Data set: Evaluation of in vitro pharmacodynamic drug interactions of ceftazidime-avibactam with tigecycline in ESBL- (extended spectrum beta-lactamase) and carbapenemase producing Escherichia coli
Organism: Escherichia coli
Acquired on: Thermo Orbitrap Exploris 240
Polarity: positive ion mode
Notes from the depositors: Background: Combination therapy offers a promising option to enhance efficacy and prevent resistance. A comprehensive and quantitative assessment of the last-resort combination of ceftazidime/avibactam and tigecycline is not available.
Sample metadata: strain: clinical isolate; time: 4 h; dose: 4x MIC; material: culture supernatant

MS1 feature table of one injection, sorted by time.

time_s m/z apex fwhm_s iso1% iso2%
256 229.1768 1.1e6 14 - -
256 467.2972 8.4e5 8 - -
256 60.0442 7.7e5 28 - -
256 229.1794 6.8e5 23 - -
256 244.1926 6.3e5 18 - -
256 229.1900 4.7e5 20 - -
257 74.0711 4.6e6 6 - -
257 612.3805 4.6e5 6 - -
258 587.3866 1.6e6 7 23 -
258 267.1102 7.4e5 16 - -
258 227.1584 5.5e5 13 - -
258 251.1364 2.2e6 13 - -
258 530.3539 1.5e6 15 - -
258 543.3604 9.7e5 7 - -
259 669.3956 9.6e5 13 40 -
259 578.3208 8.8e5 18 - -
259 656.3644 7.8e5 16 - -
259 725.4427 5.3e5 7 - -
260 562.3258 9.4e5 12 - -
260 611.3750 4.9e5 16 - -
261 515.3264 5.7e6 17 - -
261 561.3680 4.4e6 30 - -
261 229.2005 2.4e6 7 - -
261 229.1682 1.7e6 20 - -
261 214.1185 1.7e6 14 - -
261 346.2332 7.4e5 8 - -
261 558.3124 5.9e5 19 - -
262 70.0640 5.9e6 6 - -
262 742.4691 1.4e6 16 - -
262 607.3803 1.2e6 9 30 -
262 699.4465 8.8e5 14 - -
262 577.2739 5.6e5 14 - -
262 265.1449 4.8e5 7 - -
263 229.1640 4.1e6 20 - -
263 334.1792 1.2e6 13 - -
263 181.0969 8.3e5 12 - -
263 440.2499 4.7e5 14 - -
265 229.0625 5.8e5 17 - -
266 167.0893 4.6e6 9 - -
266 698.4431 2.4e6 16 - -
